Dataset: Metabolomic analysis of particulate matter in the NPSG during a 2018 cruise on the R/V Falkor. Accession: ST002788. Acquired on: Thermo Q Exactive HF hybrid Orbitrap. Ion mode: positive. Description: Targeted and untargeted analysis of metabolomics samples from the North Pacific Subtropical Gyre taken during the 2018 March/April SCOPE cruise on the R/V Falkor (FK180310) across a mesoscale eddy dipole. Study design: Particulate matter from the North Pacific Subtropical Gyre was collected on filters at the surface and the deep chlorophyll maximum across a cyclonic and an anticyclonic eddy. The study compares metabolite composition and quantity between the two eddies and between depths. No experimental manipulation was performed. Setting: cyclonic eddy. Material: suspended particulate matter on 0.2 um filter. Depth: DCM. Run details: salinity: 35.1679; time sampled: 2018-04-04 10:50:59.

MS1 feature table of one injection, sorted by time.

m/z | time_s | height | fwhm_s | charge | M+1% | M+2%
113.071 | 6 | 3.2e5 | 4 | - | - | -
101.071 | 7 | 3.2e5 | 5 | - | - | -
93.022 | 7 | 2.4e5 | 8 | - | - | -
120.056 | 7 | 1.4e5 | 5 | - | - | -
742.757 | 8 | 3.7e5 | 4 | - | - | -
581.839 | 8 | 3.5e5 | 4 | - | - | -
96.081 | 8 | 3.1e5 | 3 | - | - | -
502.814 | 8 | 3.1e5 | 5 | - | - | -
698.767 | 8 | 3.0e5 | 6 | - | - | -
440.839 | 8 | 2.6e5 | 5 | - | - | -
717.332 | 8 | 2.6e5 | 5 | - | - | -
319.895 | 8 | 2.0e5 | 4 | - | - | -
724.817 | 8 | 1.8e5 | 5 | - | - | -
167.154 | 8 | 1.8e5 | 11 | - | - | -
418.857 | 9 | 3.5e5 | 6 | - | - | -
559.856 | 9 | 3.3e5 | 5 | - | - | -
438.834 | 9 | 3.0e5 | 5 | - | - | -
504.805 | 9 | 2.8e5 | 6 | - | - | -
237.110 | 9 | 2.4e5 | 11 | - | - | -
568.785 | 9 | 2.4e5 | 5 | - | - | -
749.804 | 9 | 1.9e5 | 5 | - | - | -
129.333 | 9 | 1.7e5 | 9 | - | - | -
128.576 | 9 | 1.7e5 | 12 | - | - | -
298.923 | 9 | 1.7e5 | 6 | - | - | -
634.821 | 9 | 1.3e5 | 5 | - | - | -
65.020 | 9 | 1.1e5 | 11 | - | - | -
311.147 | 10 | 2.4e5 | 41 | - | - | -
211.094 | 10 | 1.8e5 | 9 | - | - | -
209.973 | 10 | 1.7e5 | 7 | - | - | -
293.136 | 10 | 1.5e5 | 11 | - | - | -
283.115 | 11 | 2.2e5 | 102 | - | - | -
270.885 | 11 | 1.8e5 | 7 | - | - | -
106.972 | 11 | 1.6e5 | 21 | - | - | -
398.873 | 12 | 3.6e5 | 8 | - | - | -
164.921 | 12 | 3.2e5 | 11 | - | - | -
269.137 | 12 | 2.4e5 | 120 | - | - | -
267.121 | 12 | 2.3e5 | 66 | - | - | -
204.913 | 12 | 2.2e5 | 8 | - | - | -
310.878 | 12 | 2.1e5 | 8 | - | - | -
150.091 | 12 | 1.9e5 | 419 | - | - | -
369.189 | 12 | 1.7e5 | 40 | - | - | -
297.131 | 12 | 1.5e5 | 90 | - | - | -
228.934 | 12 | 1.3e5 | 19 | - | - | -
399.200 | 12 | 1.1e5 | 116 | - | - | -
142.939 | 12 | 1.0e5 | 17 | - | - | -
184.889 | 12 | 9.8e4 | 15 | - | - | -
360.878 | 12 | 9.1e4 | 11 | - | - | -
265.105 | 12 | 8.9e4 | 17 | - | - | -
357.152 | 12 | 8.6e4 | 87 | - | - | -
383.168 | 12 | 8.2e4 | 17 | - | - | -
295.115 | 12 | 8.1e4 | 66 | - | - | -
105.043 | 13 | 3.6e5 | 29 | - | - | -
136.076 | 13 | 3.0e5 | 25 | - | - | -
329.157 | 13 | 2.9e5 | 121 | - | - | -
271.115 | 13 | 2.4e5 | 119 | - | - | -
110.072 | 13 | 2.1e5 | 56 | - | - | -
341.158 | 13 | 2.1e5 | 119 | - | - | -
188.942 | 13 | 1.8e5 | 34 | - | - | -
136.112 | 13 | 1.8e5 | 401 | - | - | -
295.152 | 13 | 1.6e5 | 36 | - | - | -
385.184 | 13 | 1.6e5 | 41 | - | - | -
123.092 | 13 | 1.4e5 | 134 | - | - | -
323.147 | 13 | 1.0e5 | 41 | - | - | -
383.205 | 13 | 9.8e4 | 114 | - | - | -
367.173 | 13 | 9.7e4 | 78 | - | - | -
355.174 | 13 | 8.3e4 | 119 | - | - | -
351.178 | 13 | 8.2e4 | 39 | - | - | -
332.901 | 13 | 6.8e4 | 8 | - | - | -
308.886 | 13 | 6.2e4 | 13 | - | - | -
281.100 | 13 | 6.1e4 | 9 | - | - | -
202.922 | 14 | 1.9e5 | 36 | - | - | -
327.142 | 14 | 1.8e5 | 77 | - | - | -
104.009 | 14 | 1.8e5 | 23 | - | - | -
268.894 | 14 | 1.4e5 | 28 | - | - | -
339.142 | 14 | 9.7e4 | 76 | - | - | -
313.126 | 14 | 8.6e4 | 117 | - | - | -
167.143 | 14 | 7.6e4 | 109 | - | - | -
102.092 | 14 | 2.4e5 | 450 | - | - | -
294.952 | 14 | 2.2e5 | 65 | - | - | -
151.123 | 14 | 1.9e5 | 496 | - | - | -
285.131 | 14 | 1.8e5 | 341 | - | - | -
252.917 | 14 | 1.7e5 | 19 | - | - | -
69.045 | 14 | 1.5e5 | 341 | - | - | -
239.089 | 14 | 1.0e5 | 26 | - | - | -
87.056 | 14 | 7.4e4 | 32 | - | - | -
153.102 | 15 | 8.9e4 | 125 | - | - | -
70.066 | 16 | 2.2e5 | 25 | - | - | -
106.066 | 16 | 9.5e4 | 144 | - | - | -
118.123 | 17 | 6.2e4 | 7 | - | - | -
108.081 | 18 | 1.8e5 | 42 | - | - | -
427.231 | 18 | 7.9e4 | 94 | - | - | -
278.212 | 18 | 7.5e4 | 80 | - | - | -
325.163 | 19 | 1.4e5 | 78 | - | - | -
161.999 | 19 | 1.1e5 | 67 | - | - | -
387.200 | 19 | 9.5e4 | 40 | - | - | -
313.996 | 20 | 2.6e5 | 86 | - | - | -
162.929 | 20 | 9.4e4 | 55 | - | - | -
122.547 | 20 | 7.5e4 | 8 | - | - | -
244.191 | 20 | 5.9e4 | 8 | - | - | -
135.102 | 21 | 3.1e5 | 155 | - | - | -
187.945 | 21 | 1.8e5 | 36 | - | - | -
327.179 | 21 | 1.2e5 | 373 | - | - | -
334.944 | 21 | 9.7e4 | 29 | - | - | -
122.970 | 21 | 8.6e4 | 52 | - | - | -
149.117 | 21 | 7.4e4 | 83 | - | - | -
385.221 | 21 | 6.3e4 | 16 | - | - | -
359.168 | 21 | 5.9e4 | 34 | - | - | -
344.207 | 22 | 5.6e4 | 8 | - | - | -
103.087 | 23 | 7.5e4 | 9 | - | - | -
97.040 | 23 | 6.3e4 | 38 | - | - | -
279.158 | 23 | 4.5e4 | 7 | - | - | -
203.956 | 24 | 9.5e4 | 45 | - | - | -
164.107 | 24 | 4.9e4 | 6 | - | - | -
191.029 | 25 | 7.6e4 | 43 | - | - | -
184.097 | 25 | 4.8e4 | 7 | - | - | -
335.978 | 25 | 1.1e5 | 58 | - | - | -
111.067 | 27 | 7.0e4 | 42 | - | - | -
137.107 | 27 | 5.9e4 | 63 | - | - | -
83.050 | 27 | 5.0e4 | 8 | - | - | -
434.275 | 27 | 4.9e4 | 6 | - | - | -
432.260 | 28 | 6.1e4 | 23 | - | - | -
227.090 | 28 | 5.1e4 | 11 | - | - | -
141.055 | 28 | 4.7e4 | 7 | - | - | -
234.077 | 29 | 1.4e5 | 214 | - | - | -
121.973 | 29 | 8.8e4 | 53 | - | - | -
140.144 | 30 | 5.5e4 | 45 | - | - | -
339.179 | 30 | 5.3e4 | 4 | - | - | -
448.255 | 30 | 5.3e4 | 13 | - | - | -
159.117 | 30 | 5.1e4 | 6 | - | - | -
116.071 | 31 | 6.7e4 | 48 | - | - | -
149.082 | 31 | 5.3e4 | 12 | - | - | -
422.239 | 33 | 5.3e4 | 14 | - | - | -
434.239 | 34 | 6.0e4 | 8 | - | - | -
383.168 | 34 | 5.7e4 | 15 | - | - | -
335.190 | 34 | 5.3e4 | 10 | - | - | -
443.226 | 35 | 6.0e4 | 26 | - | - | -
264.181 | 35 | 5.7e4 | 24 | - | - | -
160.097 | 35 | 5.4e4 | 16 | - | - | -
388.233 | 35 | 4.8e4 | 8 | - | - | -
374.254 | 35 | 4.7e4 | 6 | - | - | -
96.045 | 37 | 5.4e4 | 9 | - | - | -
113.071 | 37 | 6.0e4 | 53 | - | - | -
198.113 | 37 | 5.0e4 | 7 | - | - | -
401.216 | 37 | 4.6e4 | 6 | - | - | -
450.270 | 39 | 5.8e4 | 14 | - | - | -
358.222 | 40 | 5.8e4 | 30 | - | - | -
415.195 | 40 | 5.1e4 | 12 | - | - | -
123.007 | 41 | 9.6e4 | 220 | - | - | -
284.149 | 41 | 5.5e4 | 9 | - | - | -
164.107 | 41 | 5.3e4 | 19 | - | - | -
434.275 | 41 | 4.9e4 | 7 | - | - | -
169.069 | 41 | 4.8e4 | 7 | - | - | -
103.087 | 42 | 5.3e4 | 17 | - | - | -
87.056 | 43 | 7.5e4 | 79 | - | - | -
288.217 | 43 | 5.1e4 | 7 | - | - | -
283.283 | 43 | 4.9e4 | 16 | - | - | -
117.103 | 44 | 5.5e4 | 16 | - | - | -
147.984 | 45 | 6.1e4 | 9 | - | - | -
404.228 | 45 | 5.3e4 | 14 | - | - | -
422.275 | 46 | 6.1e4 | 12 | - | - | -
392.265 | 46 | 5.7e4 | 12 | - | - | -
102.067 | 46 | 4.7e4 | 21 | - | - | -
422.239 | 47 | 5.2e4 | 6 | - | - | -
160.097 | 47 | 5.1e4 | 6 | - | - | -
184.105 | 48 | 5.9e4 | 37 | - | - | -
143.107 | 48 | 4.8e4 | 7 | - | - | -
227.090 | 50 | 4.9e4 | 9 | - | - | -
141.055 | 53 | 5.6e4 | 17 | - | - | -
137.984 | 54 | 1.2e5 | 233 | - | - | -
214.108 | 55 | 5.6e4 | 25 | - | - | -
448.255 | 57 | 5.3e4 | 18 | - | - | -
237.911 | 57 | 5.1e4 | 19 | - | - | -
339.179 | 59 | 6.2e4 | 28 | - | - | -
228.131 | 59 | 5.4e4 | 18 | - | - | -
288.217 | 59 | 4.3e4 | 7 | - | - | -
317.160 | 60 | 5.5e4 | 18 | - | - | -
290.269 | 60 | 4.7e4 | 7 | - | - | -
71.050 | 61 | 5.5e4 | 22 | - | - | -
83.086 | 61 | 5.3e4 | 21 | - | - | -
117.103 | 61 | 5.1e4 | 7 | - | - | -
404.228 | 62 | 6.7e4 | 59 | - | - | -
292.212 | 62 | 5.5e4 | 10 | - | - | -
128.107 | 62 | 5.4e4 | 9 | - | - | -
221.154 | 63 | 4.5e4 | 7 | - | - | -
173.117 | 65 | 4.9e4 | 9 | - | - | -
102.067 | 65 | 5.4e4 | 11 | - | - | -
149.082 | 65 | 5.2e4 | 14 | - | - | -
103.087 | 67 | 8.7e4 | 14 | - | - | -
169.069 | 67 | 5.5e4 | 10 | - | - | -
130.134 | 67 | 5.4e4 | 7 | - | - | -
391.284 | 67 | 4.7e4 | 6 | - | - | -
297.050 | 68 | 6.9e4 | 70 | - | - | -
265.143 | 68 | 4.9e4 | 9 | - | - | -
107.050 | 68 | 4.7e4 | 6 | - | - | -
381.231 | 69 | 5.7e4 | 41 | - | - | -
443.226 | 70 | 5.3e4 | 13 | - | - | -
142.123 | 70 | 5.1e4 | 8 | - | - | -
281.174 | 71 | 5.5e4 | 33 | - | - | -
82.053 | 71 | 5.3e4 | 6 | - | - | -
141.055 | 71 | 5.1e4 | 10 | - | - | -
